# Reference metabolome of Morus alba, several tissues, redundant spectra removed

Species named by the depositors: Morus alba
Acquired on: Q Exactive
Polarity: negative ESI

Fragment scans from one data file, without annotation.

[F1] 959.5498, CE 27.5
No. | Product m/z | height
--- | --- | ---
1 | 78.958 | 6
2 | 110.984 | 5
3 | 185.021 | 4
4 | 277.217 | 100
5 | 278.221 | 7
6 | 445.236 | 36
7 | 446.239 | 3

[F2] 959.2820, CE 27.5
No. | Product m/z | height
--- | --- | ---
1 | 186.104 | 3
2 | 201.128 | 6
3 | 227.034 | 21
4 | 229.050 | 8
5 | 245.118 | 5
6 | 255.030 | 48
7 | 256.035 | 4
8 | 257.045 | 5
9 | 284.033 | 74
10 | 285.040 | 75
11 | 286.043 | 3
12 | 425.182 | 12
13 | 489.104 | 100
14 | 490.106 | 8

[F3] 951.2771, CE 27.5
No. | Product m/z | height
--- | --- | ---
1 | 71.013 | 14
2 | 73.028 | 8
3 | 85.028 | 6
4 | 89.023 | 6
5 | 101.023 | 13
6 | 113.023 | 6
7 | 177.127 | 5
8 | 271.025 | 5
9 | 300.028 | 7
10 | 301.034 | 4
11 | 401.181 | 17
12 | 443.192 | 100
13 | 444.194 | 6
14 | 463.088 | 10

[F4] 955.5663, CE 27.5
No. | Product m/z | height
--- | --- | ---
1 | 71.013 | 26
2 | 85.028 | 8
3 | 89.023 | 28
4 | 101.023 | 22
5 | 113.023 | 10
6 | 119.034 | 7
7 | 125.023 | 9
8 | 157.086 | 9
9 | 235.082 | 9
10 | 261.186 | 13
11 | 277.217 | 64
12 | 279.196 | 26
13 | 397.135 | 100
14 | 415.145 | 36

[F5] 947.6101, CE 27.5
No. | Product m/z | height
--- | --- | ---
1 | 78.958 | 18
2 | 140.011 | 6
3 | 196.037 | 9
4 | 255.233 | 100
5 | 256.236 | 6
6 | 452.278 | 78
7 | 453.281 | 7

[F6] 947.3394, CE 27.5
No. | Product m/z | height
--- | --- | ---
1 | 71.013 | 45
2 | 89.023 | 43
3 | 101.023 | 29
4 | 113.023 | 23
5 | 119.034 | 20
6 | 161.133 | 22
7 | 179.055 | 22
8 | 187.112 | 45
9 | 205.123 | 37
10 | 249.113 | 41
11 | 385.187 | 21
12 | 411.166 | 32
13 | 429.176 | 100
14 | 591.230 | 49

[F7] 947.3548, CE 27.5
No. | Product m/z | height
--- | --- | ---
1 | 71.013 | 6
2 | 93.033 | 5
3 | 99.044 | 49
4 | 101.023 | 17
5 | 125.023 | 22
6 | 135.044 | 5
7 | 143.034 | 4
8 | 148.052 | 100
9 | 149.055 | 3
10 | 161.044 | 4
11 | 163.076 | 96
12 | 164.079 | 4
13 | 367.139 | 5
14 | 469.171 | 21

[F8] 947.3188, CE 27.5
No. | Product m/z | height
--- | --- | ---
1 | 93.033 | 57
2 | 137.023 | 100
3 | 425.145 | 12

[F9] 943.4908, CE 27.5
No. | Product m/z | height
--- | --- | ---
1 | 71.012 | 25
2 | 89.023 | 17
3 | 97.028 | 12
4 | 101.023 | 15
5 | 109.065 | 27
6 | 113.023 | 12
7 | 163.112 | 25
8 | 207.102 | 100
9 | 225.113 | 34
10 | 277.217 | 77
11 | 325.184 | 15
12 | 397.134 | 61
13 | 415.144 | 15
14 | 883.468 | 59

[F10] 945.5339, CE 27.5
No. | Product m/z | height
--- | --- | ---
1 | 78.958 | 50
2 | 96.968 | 5
3 | 152.995 | 100
4 | 171.006 | 4
5 | 431.220 | 35
6 | 432.223 | 3

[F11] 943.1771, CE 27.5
No. | Product m/z | height
--- | --- | ---
1 | 151.003 | 5
2 | 178.998 | 5
3 | 243.030 | 5
4 | 255.030 | 7
5 | 271.025 | 21
6 | 287.020 | 11
7 | 299.020 | 14
8 | 300.027 | 24
9 | 301.035 | 11
10 | 316.022 | 39
11 | 317.030 | 22
12 | 463.088 | 36
13 | 479.083 | 100
14 | 480.086 | 9

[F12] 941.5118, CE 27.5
No. | Product m/z | height
--- | --- | ---
1 | 71.013 | 18
2 | 89.023 | 14
3 | 101.023 | 13
4 | 116.928 | 11
5 | 179.056 | 7
6 | 195.138 | 9
7 | 205.123 | 9
8 | 223.133 | 100
9 | 277.217 | 54
10 | 379.126 | 9
11 | 397.135 | 43
12 | 415.146 | 11
13 | 603.269 | 12
14 | 621.277 | 15

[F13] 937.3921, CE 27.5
No. | Product m/z | height
--- | --- | ---
1 | 71.013 | 14
2 | 73.028 | 6
3 | 85.028 | 6
4 | 89.023 | 5
5 | 101.023 | 10
6 | 113.023 | 5
7 | 123.080 | 4
8 | 177.128 | 3
9 | 269.139 | 4
10 | 401.182 | 13
11 | 443.192 | 100
12 | 444.194 | 7
13 | 449.202 | 10

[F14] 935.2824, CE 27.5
No. | Product m/z | height
--- | --- | ---
1 | 71.013 | 5
2 | 73.028 | 3
3 | 101.023 | 5
4 | 151.003 | 7
5 | 191.055 | 3
6 | 243.030 | 5
7 | 255.030 | 15
8 | 271.025 | 29
9 | 300.028 | 60
10 | 301.035 | 30
11 | 367.176 | 3
12 | 427.197 | 6
13 | 463.089 | 100
14 | 464.092 | 7

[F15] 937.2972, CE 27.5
No. | Product m/z | height
--- | --- | ---
1 | 151.003 | 7
2 | 178.998 | 5
3 | 243.030 | 6
4 | 255.030 | 18
5 | 271.025 | 37
6 | 272.029 | 4
7 | 300.027 | 82
8 | 301.035 | 38
9 | 302.037 | 5
10 | 369.192 | 6
11 | 387.203 | 4
12 | 429.212 | 5
13 | 463.088 | 100
14 | 464.092 | 12

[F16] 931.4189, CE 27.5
No. | Product m/z | height
--- | --- | ---
1 | 71.013 | 100
2 | 73.028 | 31
3 | 83.013 | 17
4 | 85.028 | 35
5 | 89.023 | 36
6 | 101.023 | 61
7 | 113.023 | 40
8 | 135.044 | 14
9 | 161.045 | 31
10 | 191.055 | 31
11 | 369.192 | 22
12 | 387.202 | 58
13 | 413.219 | 25
14 | 429.215 | 98

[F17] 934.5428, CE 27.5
No. | Product m/z | height
--- | --- | ---
1 | 78.958 | 29
2 | 152.995 | 40
3 | 171.005 | 12
4 | 245.043 | 64
5 | 253.217 | 35
6 | 481.257 | 100
7 | 482.261 | 9

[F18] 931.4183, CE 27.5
No. | Product m/z | height
--- | --- | ---
1 | 71.013 | 50
2 | 73.028 | 16
3 | 85.028 | 25
4 | 89.023 | 11
5 | 101.023 | 32
6 | 113.023 | 33
7 | 191.055 | 21
8 | 225.150 | 12
9 | 353.196 | 14
10 | 369.192 | 100
11 | 371.207 | 25
12 | 387.203 | 38
13 | 413.218 | 40
14 | 429.212 | 47

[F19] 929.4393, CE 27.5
No. | Product m/z | height
--- | --- | ---
1 | 71.013 | 20
2 | 85.028 | 5
3 | 89.023 | 19
4 | 101.023 | 10
5 | 113.023 | 7
6 | 119.034 | 8
7 | 149.045 | 4
8 | 179.056 | 7
9 | 185.133 | 13
10 | 191.055 | 8
11 | 247.134 | 100
12 | 248.137 | 6
13 | 265.144 | 5
14 | 427.197 | 36

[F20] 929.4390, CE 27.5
No. | Product m/z | height
--- | --- | ---
1 | 71.013 | 62
2 | 85.028 | 23
3 | 89.023 | 20
4 | 101.023 | 33
5 | 113.023 | 32
6 | 125.024 | 15
7 | 135.044 | 92
8 | 433.332 | 36
9 | 577.374 | 100
10 | 595.385 | 81
11 | 619.383 | 27
12 | 637.395 | 84
13 | 739.428 | 29
14 | 799.451 | 17

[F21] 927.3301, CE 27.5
No. | Product m/z | height
--- | --- | ---
1 | 67.018 | 11
2 | 71.013 | 4
3 | 87.008 | 12
4 | 93.033 | 75
5 | 111.044 | 9
6 | 134.036 | 11
7 | 135.044 | 7
8 | 155.034 | 4
9 | 162.031 | 6
10 | 173.045 | 51
11 | 191.055 | 9
12 | 275.092 | 19
13 | 449.145 | 100
14 | 450.147 | 8

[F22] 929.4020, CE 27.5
No. | Product m/z | height
--- | --- | ---
1 | 71.013 | 100
2 | 73.028 | 48
3 | 83.013 | 23
4 | 85.028 | 50
5 | 101.023 | 69
6 | 113.023 | 57
7 | 161.044 | 34
8 | 181.123 | 46
9 | 191.055 | 24
10 | 205.123 | 58
11 | 367.176 | 32
12 | 371.207 | 25
13 | 413.218 | 48
14 | 427.198 | 41

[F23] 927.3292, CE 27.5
No. | Product m/z | height
--- | --- | ---
1 | 67.018 | 10
2 | 71.013 | 6
3 | 87.008 | 12
4 | 93.033 | 71
5 | 111.044 | 9
6 | 134.036 | 7
7 | 135.044 | 9
8 | 162.031 | 5
9 | 173.045 | 45
10 | 191.055 | 35
11 | 275.093 | 6
12 | 352.080 | 4
13 | 449.145 | 100
14 | 450.148 | 6

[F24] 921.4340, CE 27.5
No. | Product m/z | height
--- | --- | ---
1 | 71.013 | 100
2 | 73.028 | 51
3 | 83.013 | 14
4 | 85.028 | 31
5 | 89.023 | 53
6 | 101.023 | 73
7 | 113.023 | 46
8 | 119.034 | 19
9 | 161.045 | 25
10 | 301.108 | 16
11 | 313.166 | 14
12 | 331.176 | 28
13 | 373.187 | 81
14 | 503.250 | 72

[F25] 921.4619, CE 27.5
No. | Product m/z | height
--- | --- | ---
1 | 71.013 | 12
2 | 89.023 | 10
3 | 101.023 | 9
4 | 179.055 | 7
5 | 209.118 | 100
6 | 210.121 | 8
7 | 227.128 | 16
8 | 235.082 | 5
9 | 277.217 | 40
10 | 379.125 | 14
11 | 397.135 | 45
12 | 415.147 | 12
13 | 589.253 | 5
14 | 921.463 | 16

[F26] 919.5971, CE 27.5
No. | Product m/z | height
--- | --- | ---
1 | 95.049 | 6
2 | 121.101 | 5
3 | 381.161 | 3
4 | 459.245 | 3
5 | 485.260 | 5
6 | 503.270 | 16
7 | 607.368 | 100
8 | 608.372 | 11
9 | 625.378 | 39
10 | 626.382 | 5

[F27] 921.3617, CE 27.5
No. | Product m/z | height
--- | --- | ---
1 | 85.028 | 6
2 | 191.055 | 100
3 | 353.088 | 17

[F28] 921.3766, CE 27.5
No. | Product m/z | height
--- | --- | ---
1 | 71.012 | 94
2 | 73.028 | 67
3 | 83.012 | 27
4 | 89.023 | 47
5 | 101.023 | 100
6 | 113.023 | 49
7 | 135.044 | 96
8 | 161.045 | 33
9 | 161.060 | 79
10 | 165.055 | 52
11 | 179.071 | 45
12 | 301.108 | 45
13 | 413.219 | 38
14 | 463.160 | 91

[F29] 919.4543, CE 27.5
No. | Product m/z | height
--- | --- | ---
1 | 71.013 | 98
2 | 73.028 | 95
3 | 83.013 | 31
4 | 85.028 | 18
5 | 89.023 | 34
6 | 101.023 | 100
7 | 113.023 | 41
8 | 119.034 | 15
9 | 131.034 | 12
10 | 143.034 | 11
11 | 149.044 | 18
12 | 161.045 | 33
13 | 373.223 | 14
14 | 415.235 | 23

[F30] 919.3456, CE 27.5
No. | Product m/z | height
--- | --- | ---
1 | 71.013 | 100
2 | 73.028 | 36
3 | 83.012 | 19
4 | 85.028 | 47
5 | 89.023 | 31
6 | 101.023 | 67
7 | 113.023 | 45
8 | 119.034 | 12
9 | 161.045 | 30
10 | 189.127 | 20
11 | 359.134 | 41
12 | 387.203 | 38
13 | 401.144 | 18
14 | 429.212 | 31
